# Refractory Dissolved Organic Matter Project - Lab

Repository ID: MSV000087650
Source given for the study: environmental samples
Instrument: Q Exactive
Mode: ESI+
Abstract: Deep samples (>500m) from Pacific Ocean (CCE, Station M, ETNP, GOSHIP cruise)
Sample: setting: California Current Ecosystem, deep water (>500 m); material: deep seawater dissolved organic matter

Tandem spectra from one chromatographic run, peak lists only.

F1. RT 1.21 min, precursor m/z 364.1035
mz,intensity
301.0771,12
301.1163,23
303.1345,14
305.1117,19
319.0907,35
319.1282,48
320.1164,17
321.1432,19
329.1130,29
337.1020,12
347.0860,42
347.1243,100
347.1618,14
348.1125,16

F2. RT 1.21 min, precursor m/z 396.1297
mz,intensity
259.0954,12
287.0985,14
290.1022,14
319.1332,12
323.1238,12
333.1089,41
335.1246,22
337.1047,26
351.1181,56
352.1034,16
361.1043,37
361.1437,19
379.1157,100
379.1528,39

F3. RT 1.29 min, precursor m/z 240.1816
mz,intensity
55.0006,30
133.0860,62
195.1218,100
212.0699,80
212.1085,32
222.0758,70
222.1124,92
222.1481,65

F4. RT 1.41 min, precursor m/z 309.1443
mz,intensity
220.0970,2
247.1093,2
263.1034,6
263.1400,2
265.1164,3
265.1560,2
273.0874,2
277.0823,2
281.1157,2
291.0975,16
291.1315,10
292.0842,3
292.1193,3
309.1466,100

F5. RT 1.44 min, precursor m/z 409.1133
mz,intensity
317.1045,7
331.0848,9
335.1208,10
345.1055,21
349.1024,11
363.1169,32
363.1541,8
365.1299,8
373.1007,18
373.1387,11
381.1288,7
391.1089,64
391.1553,29
409.1152,100

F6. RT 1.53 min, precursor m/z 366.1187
mz,intensity
293.1150,13
303.0957,26
303.1321,14
305.1115,13
307.0922,17
307.1283,14
321.1080,60
321.1456,31
322.0941,14
331.0915,14
331.1284,23
339.1201,14
349.1034,100
349.1408,67

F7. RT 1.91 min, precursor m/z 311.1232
mz,intensity
247.1080,4
248.0897,3
250.1060,3
251.1019,3
265.1165,11
266.1016,6
267.1322,3
275.1044,4
283.1315,3
293.0801,3
293.1127,25
293.1484,8
294.0963,9
311.1245,100

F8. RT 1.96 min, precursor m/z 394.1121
mz,intensity
317.1125,12
331.0917,13
331.1284,28
332.1126,11
333.1457,16
335.1232,24
349.1033,21
349.1407,36
350.1210,11
359.1242,30
377.0956,26
377.1357,100
377.1723,15
378.1162,16

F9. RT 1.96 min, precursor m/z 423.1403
mz,intensity
271.0970,12
313.1120,13
331.1274,14
341.1079,15
345.1075,14
359.1248,46
360.1110,16
361.1390,26
363.1203,30
377.1345,51
378.1207,14
387.1139,31
405.1266,100
405.1785,25

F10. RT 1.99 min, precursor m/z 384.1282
mz,intensity
206.0820,12
292.1183,13
302.1031,22
320.0791,18
320.1149,49
322.1303,13
324.1060,29
338.0872,16
338.1260,49
348.1104,56
348.1446,17
366.1150,100
366.1612,36
384.1291,52

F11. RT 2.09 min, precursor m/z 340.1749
mz,intensity
277.1195,16
278.1038,15
279.1353,13
281.1125,25
295.0959,21
295.1295,47
296.1104,19
305.1140,23
309.1087,11
313.1118,16
323.0883,19
323.1255,100
323.1650,24
324.1067,29

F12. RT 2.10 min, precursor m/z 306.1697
mz,intensity
246.1126,13
247.1059,15
261.0859,12
261.1250,44
262.1062,22
263.1389,19
275.1033,16
279.1011,15
279.1338,23
289.0814,26
289.1174,100
289.1543,18
290.0983,21
306.1692,16

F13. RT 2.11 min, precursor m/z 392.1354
mz,intensity
301.1080,10
304.1158,10
319.1265,14
329.1083,26
330.0954,12
331.1245,15
333.1059,21
347.1219,54
347.1598,16
349.1383,12
357.1047,21
365.1353,14
375.1165,100
375.1548,43

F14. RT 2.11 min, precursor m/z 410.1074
mz,intensity
279.1322,13
347.1235,50
348.1073,16
351.1175,26
361.1004,14
365.0947,18
365.1358,46
366.1177,15
375.1189,39
379.1127,13
393.0893,14
393.1283,100
393.1742,34
394.1128,14

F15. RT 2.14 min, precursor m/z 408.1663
mz,intensity
317.1041,17
335.1245,19
345.1034,42
345.1433,21
349.1041,25
349.1328,22
363.1179,47
363.1544,32
373.0970,27
373.1396,35
377.1337,16
391.1083,100
391.1523,95
392.1328,17

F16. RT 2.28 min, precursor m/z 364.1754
mz,intensity
301.1154,15
303.1345,11
305.1119,16
319.1284,42
320.1108,10
321.1445,11
329.1127,17
333.1073,10
337.1407,9
347.0863,10
347.1245,91
347.1613,28
348.1093,13
364.1768,100

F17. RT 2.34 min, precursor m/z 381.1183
mz,intensity
317.1105,28
319.1278,13
321.1074,25
321.1447,11
335.1220,46
335.1592,16
336.1062,11
345.1062,22
346.0913,11
349.1087,10
349.1378,12
363.1178,100
363.1555,56
364.0999,12

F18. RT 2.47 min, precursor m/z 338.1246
mz,intensity
275.1004,16
276.1232,14
279.0982,15
279.1340,15
293.1130,47
293.1496,23
294.1334,22
303.0958,12
303.1315,15
304.1181,15
307.1288,19
321.1081,91
321.1447,100
322.1280,21

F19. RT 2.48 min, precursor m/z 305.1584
mz,intensity
259.1073,1
259.1464,1
261.1244,1
263.1042,1
273.1219,1
277.1199,1
287.0673,1
287.1032,2
287.1363,2
305.1561,100

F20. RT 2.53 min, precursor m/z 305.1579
mz,intensity
259.1060,1
259.1486,1
260.0914,1
261.1228,1
277.1192,1
287.1026,2
287.1357,2
305.1560,100

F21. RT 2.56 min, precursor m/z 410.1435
mz,intensity
329.1053,17
333.1115,18
337.1396,18
347.1198,37
349.1440,18
351.1193,30
365.1351,55
367.1508,17
375.1166,40
375.1573,22
379.1158,19
379.1529,16
393.1253,100
393.1732,62

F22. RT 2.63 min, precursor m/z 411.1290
mz,intensity
319.1272,17
333.1054,22
337.1393,19
347.1199,35
348.1081,14
349.1398,17
351.1193,23
365.1343,53
375.1144,33
375.1625,20
379.1501,14
393.1266,87
393.1761,38
411.1280,100

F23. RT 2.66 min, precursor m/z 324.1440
mz,intensity
261.1250,14
262.1071,24
265.1199,20
279.1011,12
279.1345,43
280.1172,45
289.1216,12
290.1012,15
293.1143,14
307.0959,13
307.1302,100
307.1668,14
308.1143,28
324.1485,15

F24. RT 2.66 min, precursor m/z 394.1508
mz,intensity
317.1106,15
331.1246,22
332.1100,13
333.1441,14
335.1236,20
349.0996,12
349.1375,44
350.1223,13
359.1199,28
363.1180,16
377.0938,12
377.1330,100
377.1718,31
378.1169,13

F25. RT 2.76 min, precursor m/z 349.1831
mz,intensity
285.1161,1
287.1392,1
289.1190,1
303.1343,2
304.1151,1
305.1515,1
313.1151,1
317.1155,1
321.1464,1
331.0933,1
331.1305,5
331.1671,2
332.1106,1
349.1845,100

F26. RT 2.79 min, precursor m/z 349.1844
mz,intensity
287.1400,1
289.1181,2
303.0948,1
303.1324,3
304.1164,1
305.1502,1
313.1142,1
317.1141,1
321.1449,1
331.0898,1
331.1288,5
331.1656,2
332.1100,1
349.1828,100

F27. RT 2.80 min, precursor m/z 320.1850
mz,intensity
232.0978,1
246.1115,1
256.0947,1
260.0895,1
274.1056,3
274.1433,1
275.1401,1
277.1198,1
292.1194,2
302.1052,4
302.1415,3
303.0987,1
303.1343,2
320.1868,100

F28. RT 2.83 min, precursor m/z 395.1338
mz,intensity
303.1244,12
313.1072,14
317.1075,16
331.1246,29
333.1423,19
335.1216,25
349.1385,50
350.1194,15
359.1206,28
363.1179,24
363.1557,13
377.1330,100
377.1719,38
378.1137,12

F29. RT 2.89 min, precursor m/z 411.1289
mz,intensity
319.1249,13
337.1398,13
347.1193,24
351.1187,20
361.1404,13
365.1349,37
365.1745,15
366.1568,13
375.1154,31
375.1618,15
393.1237,75
393.1730,53
394.1492,14
411.1280,100

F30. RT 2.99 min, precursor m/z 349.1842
mz,intensity
257.1148,1
285.1143,1
289.1158,2
303.1314,4
304.1177,1
305.1485,3
313.1137,1
317.1133,1
321.1452,2
331.0893,2
331.1278,7
331.1646,3
332.1130,1
349.1807,100

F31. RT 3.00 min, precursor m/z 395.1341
mz,intensity
317.1070,18
321.1081,11
331.1275,31
333.1444,14
335.1241,31
349.1395,52
350.1245,11
359.1227,26
359.1625,13
363.1197,27
363.1566,15
377.1328,100
377.1725,53
378.1155,14

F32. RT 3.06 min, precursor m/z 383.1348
mz,intensity
305.1146,18
309.1122,13
319.1273,36
323.1264,26
333.1105,15
337.1426,63
338.1237,25
347.1244,31
351.1197,34
351.1564,16
364.1765,14
365.1366,100
365.1740,44
366.1208,15

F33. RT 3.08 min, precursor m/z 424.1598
mz,intensity
333.1426,14
343.1185,15
347.1252,25
361.1382,36
363.1545,24
365.1373,28
375.1206,16
379.1526,45
380.1316,19
389.1328,38
393.1244,28
393.1678,14
407.1427,100
407.1843,32

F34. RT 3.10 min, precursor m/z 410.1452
mz,intensity
333.1067,28
347.1207,44
351.1235,25
361.1399,26
365.1375,55
365.1761,31
367.1580,24
375.1163,40
375.1617,27
379.1518,26
393.1237,99
393.1730,100
394.1497,25
410.1395,24

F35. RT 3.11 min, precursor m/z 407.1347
mz,intensity
343.1263,10
345.1478,5
347.1247,12
361.1399,18
361.1770,5
363.1564,7
371.1164,10
371.1662,5
375.1207,9
375.1587,6
389.1350,28
389.1751,23
390.1598,6
407.1397,100

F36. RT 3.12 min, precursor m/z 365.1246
mz,intensity
291.1343,18
301.1136,16
305.1133,29
305.1493,18
319.1289,54
319.1663,26
320.1178,16
329.1462,17
333.1100,24
333.1464,30
337.1424,18
346.1307,17
347.1278,100
347.1558,97

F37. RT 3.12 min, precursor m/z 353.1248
mz,intensity
279.1353,15
289.1127,19
293.1177,23
293.1516,18
307.1299,54
308.1176,14
308.1452,14
317.1114,16
321.1105,20
321.1467,30
335.1257,100
335.1626,64
336.1092,18
336.1472,19

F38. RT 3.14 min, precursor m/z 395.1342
mz,intensity
271.0957,6
317.1072,10
331.1253,14
332.1139,7
335.1232,15
349.1389,23
349.1766,8
350.1235,7
359.1230,15
363.1185,14
363.1561,10
377.1332,47
377.1767,20
395.1396,100

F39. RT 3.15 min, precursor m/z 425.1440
mz,intensity
318.1349,9
343.1257,12
347.1238,12
351.1215,11
361.1397,29
362.1252,10
365.1351,21
379.1514,27
380.1369,10
389.1314,26
393.1277,15
407.1435,72
407.1860,17
425.1456,100

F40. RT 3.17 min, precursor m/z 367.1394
mz,intensity
285.1135,11
293.1167,14
303.1302,17
304.1176,14
307.1289,23
321.1456,40
322.1295,15
331.1233,18
332.1149,11
335.1258,30
349.1027,11
349.1406,100
349.1791,29
350.1227,24

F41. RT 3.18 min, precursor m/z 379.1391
mz,intensity
315.1277,18
317.1498,14
319.1289,33
333.1465,46
335.1593,15
343.1287,14
347.1255,33
347.1617,18
351.1284,14
360.1471,16
360.1825,17
361.1405,100
361.1786,40
362.1255,14

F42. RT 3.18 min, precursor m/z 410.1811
mz,intensity
333.1068,24
347.1177,41
351.1220,37
351.1568,29
361.1040,21
365.1346,64
365.1760,32
375.1102,29
375.1607,32
379.1142,27
379.1537,39
393.1232,90
393.1717,100
394.1520,21

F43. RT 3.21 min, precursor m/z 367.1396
mz,intensity
289.1170,12
293.1129,13
303.1280,20
307.1280,24
321.1080,13
321.1429,44
322.1263,18
331.1251,19
335.1232,37
335.1603,12
349.1018,12
349.1388,100
349.1768,29
350.1239,17

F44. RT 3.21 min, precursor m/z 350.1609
mz,intensity
287.1317,16
288.1213,12
291.1347,25
305.1126,20
305.1499,35
306.1354,21
307.1675,15
315.1324,19
319.1305,31
333.1089,35
333.1465,100
333.1847,16
334.1274,22
350.1625,71

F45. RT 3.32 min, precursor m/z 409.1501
mz,intensity
327.1222,7
331.1307,6
345.1411,14
349.1396,15
359.1258,7
363.1161,8
363.1566,19
364.1364,7
373.1370,17
377.1352,14
391.1001,8
391.1500,47
391.1889,9
409.1551,100

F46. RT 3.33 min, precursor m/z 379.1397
mz,intensity
315.1306,19
318.1360,14
319.1293,32
332.1553,14
333.1467,47
334.1299,15
335.1628,14
343.1297,21
347.1251,31
347.1621,21
351.1584,16
360.1454,25
361.1409,100
361.1794,49

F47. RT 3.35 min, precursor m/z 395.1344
mz,intensity
285.1091,7
313.1075,7
317.1086,8
331.1228,14
335.1221,13
345.1074,7
349.1357,24
359.1196,11
359.1531,9
363.1170,10
363.1537,11
377.1331,45
377.1743,29
395.1382,100

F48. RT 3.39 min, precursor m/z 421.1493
mz,intensity
343.1293,4
347.1183,4
357.1371,7
361.1381,8
375.1088,4
375.1530,12
376.1360,5
377.1655,5
385.1316,8
389.1315,7
403.1074,5
403.1476,28
403.1865,6
421.1527,100

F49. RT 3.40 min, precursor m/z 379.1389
mz,intensity
273.1144,15
301.1185,19
315.1284,17
319.1301,35
333.1471,48
343.1271,18
343.1677,15
346.1306,16
347.1253,34
360.1092,15
360.1447,28
361.1409,100
361.1746,77
362.1279,17

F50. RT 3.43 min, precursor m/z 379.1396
mz,intensity
273.1122,16
315.1299,19
319.1278,37
333.1432,49
334.1322,19
343.1234,18
347.1237,30
347.1613,23
360.1071,15
360.1392,22
360.1825,20
361.1388,100
361.1771,58
362.1232,16

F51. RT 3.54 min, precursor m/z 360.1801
mz,intensity
296.1315,1
314.1042,1
314.1416,1
332.1530,1
342.0988,1
342.1366,2
342.1726,1
360.1805,100

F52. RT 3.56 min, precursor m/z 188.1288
mz,intensity
139.0538,5
140.0618,40
160.0754,5
160.1110,3
163.0539,10
164.0484,3
164.0617,4
166.0412,5
167.0477,4
168.0566,100
184.0517,3

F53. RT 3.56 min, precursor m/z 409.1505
mz,intensity
285.1101,7
299.1286,7
331.1267,12
335.1237,10
345.1401,16
349.1395,14
359.1220,8
363.1555,24
373.1331,12
377.1353,16
391.1055,8
391.1501,48
391.1955,12
409.1532,100

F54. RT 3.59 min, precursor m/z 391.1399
mz,intensity
283.1325,4
285.1143,6
299.1268,5
313.1096,4
327.1263,9
331.1279,7
345.1419,14
347.1599,4
355.1256,5
359.1238,8
359.1634,5
373.1390,24
373.1790,14
391.1456,100

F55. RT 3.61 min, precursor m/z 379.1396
mz,intensity
317.1444,3
319.1345,6
333.1427,8
334.1294,4
343.1271,5
347.1242,7
347.1612,4
351.1571,3
360.1427,6
360.1795,4
361.1385,16
361.1758,12
362.1244,3
379.1452,100

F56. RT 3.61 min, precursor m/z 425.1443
mz,intensity
333.1418,25
343.1151,36
347.1204,30
361.1364,48
363.1464,24
365.1376,49
366.1205,26
379.1511,64
389.1275,37
389.1703,28
393.1242,42
393.1664,30
407.1384,100
407.1886,67

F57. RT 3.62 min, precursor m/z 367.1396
mz,intensity
285.1131,15
289.1105,15
293.1143,18
303.1204,24
306.1333,14
307.1292,32
321.1441,58
331.1205,30
335.1253,36
335.1615,19
348.1472,18
349.1399,100
349.1776,45
350.1237,21

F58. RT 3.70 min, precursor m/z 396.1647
mz,intensity
273.1085,22
291.1314,19
319.1241,31
323.1286,21
333.1429,33
337.1435,35
351.1598,42
352.1380,26
361.1335,42
365.1346,41
379.1526,100
379.1992,24
380.1322,18
396.1606,28

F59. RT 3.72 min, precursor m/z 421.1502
mz,intensity
315.1259,23
341.1440,20
343.1259,26
347.1233,21
357.1423,33
361.1386,39
375.1537,54
377.1635,21
379.1503,21
385.1761,24
389.1306,48
389.1729,36
403.1437,100
403.1951,49

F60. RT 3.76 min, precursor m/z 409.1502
mz,intensity
299.1274,6
303.1264,6
327.1263,5
331.1244,6
345.1375,10
349.1401,13
363.1552,14
373.1326,8
377.1328,13
377.1754,7
391.1504,31
391.1890,8
392.1381,5
409.1525,100

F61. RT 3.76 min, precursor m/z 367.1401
mz,intensity
215.1062,20
243.1010,19
257.1168,21
261.1093,19
303.1205,27
307.1281,27
321.1440,40
322.1309,22
331.1150,26
335.1257,39
335.1631,22
348.1458,20
349.1396,100
349.1794,51

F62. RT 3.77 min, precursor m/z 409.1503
mz,intensity
327.1230,6
331.1275,9
335.1233,5
345.1387,13
346.1297,5
349.1400,13
359.1250,7
363.1570,13
364.1397,5
373.1312,9
377.1340,12
391.1467,41
391.1875,10
409.1507,100

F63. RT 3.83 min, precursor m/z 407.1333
mz,intensity
301.1113,3
347.1236,4
347.1623,3
361.1362,7
361.1786,5
362.2324,20
363.2349,35
375.1187,3
375.1533,6
388.1395,4
388.1799,4
389.1270,7
389.1721,14
407.1312,100

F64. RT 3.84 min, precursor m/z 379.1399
mz,intensity
287.1288,3
297.1462,3
317.1473,3
319.1292,5
333.1432,9
333.1810,4
343.1241,4
347.1299,6
347.1556,6
360.1427,3
360.1803,3
361.1404,12
361.1790,10
379.1428,100

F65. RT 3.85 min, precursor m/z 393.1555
mz,intensity
287.1301,19
315.1286,18
329.1424,21
331.1645,17
333.1439,32
347.1195,22
347.1585,46
348.1424,17
357.1398,22
361.1405,25
361.1791,21
375.1135,19
375.1555,100
375.1962,31

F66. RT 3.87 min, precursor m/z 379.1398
mz,intensity
280.2250,3
281.2308,3
318.1348,4
319.1282,4
319.1631,4
333.1425,5
333.1797,4
347.1228,5
347.1610,8
360.1439,4
360.1797,5
361.1383,11
361.1786,11
379.1425,100

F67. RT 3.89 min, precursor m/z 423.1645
mz,intensity
60.0560,5
317.1404,5
345.1457,4
363.1204,5
363.1585,8
373.1411,5
377.1721,7
387.1563,6
391.1509,10
404.1407,4
404.2103,5
405.1232,7
405.1659,20
423.1702,100

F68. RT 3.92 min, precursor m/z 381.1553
mz,intensity
303.1317,23
307.1326,22
317.1433,27
321.1463,39
331.1299,21
335.1275,19
335.1642,40
336.1450,21
345.1418,28
349.1427,37
362.1251,18
362.1587,30
363.1568,100
363.1953,33

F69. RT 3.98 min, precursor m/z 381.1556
mz,intensity
271.1331,18
285.1126,17
299.1296,22
317.1423,31
321.1464,31
335.1225,17
335.1625,41
336.1440,21
345.1388,33
349.1411,33
362.1244,20
362.1588,27
363.1551,100
363.1940,36

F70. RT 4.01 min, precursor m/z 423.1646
mz,intensity
349.1400,35
359.1558,35
361.1268,32
363.1138,33
363.1558,46
377.1323,39
377.1719,55
378.1513,32
379.1379,36
391.1490,63
405.1198,55
405.1622,100
405.2042,41
406.1513,36

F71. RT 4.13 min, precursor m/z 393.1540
mz,intensity
269.1158,8
283.1312,7
287.1260,8
315.1266,8
329.1404,13
333.1407,13
347.1140,7
347.1545,19
357.1371,9
361.1399,13
375.1130,9
375.1522,27
375.1964,9
393.1584,100

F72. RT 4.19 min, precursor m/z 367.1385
mz,intensity
257.1167,30
259.1324,30
261.1088,37
275.1253,43
285.1114,32
289.1028,35
303.1198,58
307.1295,45
321.1344,65
331.1155,33
335.1252,43
335.1629,31
349.1364,100
349.1812,70

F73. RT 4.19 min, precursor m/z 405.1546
mz,intensity
285.1135,5
299.1289,5
313.1457,5
317.1362,4
327.1259,6
341.1418,7
345.1409,8
359.1546,12
360.1440,4
369.1299,6
373.1371,6
387.1524,21
387.1907,7
405.1568,100

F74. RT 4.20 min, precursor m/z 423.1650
mz,intensity
327.1249,4
341.1400,4
345.1384,4
359.1552,5
361.1291,5
363.1582,8
377.1684,10
379.1380,5
387.1516,5
391.1524,8
405.1114,7
405.1581,15
405.2036,7
423.1699,100

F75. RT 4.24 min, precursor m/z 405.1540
mz,intensity
313.1439,3
327.1246,3
331.1255,3
341.1410,5
345.1364,5
359.1547,10
360.1435,3
373.1361,5
373.1784,3
386.2320,8
387.1505,18
387.1919,6
387.2301,12
405.1569,100

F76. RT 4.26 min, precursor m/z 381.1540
mz,intensity
257.1163,11
271.1321,8
275.1256,13
299.1267,9
303.1270,10
307.1307,8
317.1371,15
321.1473,12
335.1538,14
345.1376,14
349.1405,15
363.1543,34
363.2021,9
381.1582,100

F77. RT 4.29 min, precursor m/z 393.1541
mz,intensity
269.1163,6
273.1113,7
283.1331,6
287.1273,11
301.1435,9
311.1285,7
315.1248,12
329.1394,15
333.1392,10
347.1524,13
357.1364,10
361.1396,11
375.1476,24
393.1556,100

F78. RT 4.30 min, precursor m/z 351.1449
mz,intensity
161.0956,84
187.1107,31
204.1376,88
241.1219,29
245.1163,41
259.1312,43
273.1102,33
287.1269,78
291.1245,43
305.1404,74
315.1229,44
319.1273,41
323.1598,51
333.1370,100

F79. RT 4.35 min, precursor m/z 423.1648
mz,intensity
285.1114,5
299.1274,6
313.1426,6
341.1398,7
345.1423,6
359.1499,10
363.1563,7
377.1697,13
379.1307,7
387.1443,7
391.1499,10
405.1169,6
405.1601,18
423.1693,100

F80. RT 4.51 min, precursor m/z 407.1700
mz,intensity
287.1285,6
315.1245,7
329.1424,6
333.1402,5
343.1201,6
343.1568,10
347.1571,8
361.1258,9
361.1714,9
371.1475,7
375.1615,7
389.1166,13
389.1676,24
407.1755,100

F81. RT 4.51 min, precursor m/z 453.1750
mz,intensity
285.1117,7
287.1264,8
305.1392,7
329.1376,12
343.1537,7
371.1485,12
375.1488,9
389.1703,11
403.1465,9
407.1864,13
417.1629,8
421.1571,12
435.1735,20
453.1817,100

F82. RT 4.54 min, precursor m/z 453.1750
mz,intensity
325.1461,8
329.1410,10
339.1230,8
343.1557,9
347.1505,8
357.1373,8
375.1535,8
389.1675,12
393.1668,8
403.1512,8
407.1861,14
421.1602,8
435.1756,18
453.1815,100

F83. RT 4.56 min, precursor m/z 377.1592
mz,intensity
271.1326,7
285.1481,6
295.1335,4
299.1308,4
313.1451,10
317.1438,8
331.1206,6
331.1582,13
341.1409,8
345.1465,6
359.1148,5
359.1553,18
359.1971,5
377.1605,100

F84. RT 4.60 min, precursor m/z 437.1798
mz,intensity
313.1438,8
355.1552,9
359.1555,8
373.1300,8
373.1669,11
375.1402,10
377.1676,9
391.1851,10
393.1547,9
401.1598,12
405.1641,8
419.1349,15
419.1803,25
437.1840,100

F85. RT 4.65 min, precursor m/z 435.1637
mz,intensity
311.1281,4
325.1448,4
329.1395,7
343.1552,5
353.1360,5
357.1336,6
371.1509,7
373.1667,5
375.1485,6
389.1633,8
403.1457,4
417.1544,14
417.2000,6
435.1671,100

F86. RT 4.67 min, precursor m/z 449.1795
mz,intensity
325.1429,45
339.1590,33
343.1182,31
343.1494,36
371.1525,37
385.1671,46
387.1825,31
389.1646,53
403.1854,50
405.1480,38
413.1635,33
417.1664,40
431.1353,46
431.1773,100

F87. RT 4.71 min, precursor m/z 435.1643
mz,intensity
311.1297,4
325.1439,5
329.1397,5
343.1524,4
357.1367,5
371.1487,7
373.1663,6
375.1490,7
389.1614,9
391.1764,4
403.1461,5
417.1534,15
417.1995,5
435.1658,100

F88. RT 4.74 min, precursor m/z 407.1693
mz,intensity
283.1320,9
297.1478,9
301.1428,13
325.1430,11
329.1388,12
343.1545,20
347.1514,12
361.1275,11
361.1655,18
371.1504,14
375.1516,10
389.1149,11
389.1626,27
407.1736,100

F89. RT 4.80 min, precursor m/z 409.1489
mz,intensity
257.1155,7
303.1232,8
313.1069,7
317.1396,8
331.1180,11
345.1349,12
345.1697,7
349.1259,8
363.1406,13
373.1621,7
377.1217,8
391.1447,13
391.1811,11
409.1439,100

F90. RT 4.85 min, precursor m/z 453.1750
mz,intensity
305.1571,10
329.1410,8
347.1552,8
357.1369,8
371.1515,8
375.1472,11
379.1548,7
389.1655,8
393.1665,7
407.1819,15
417.1619,8
421.1579,8
435.1674,19
453.1802,100

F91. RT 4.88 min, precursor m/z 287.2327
mz,intensity
184.1691,100
199.1114,10
213.0899,7
213.1269,10
227.1064,16
227.1419,7
241.0847,7
241.1216,23
241.1564,9
245.1138,6
259.0903,6
259.1291,9
269.1154,13
269.1530,8
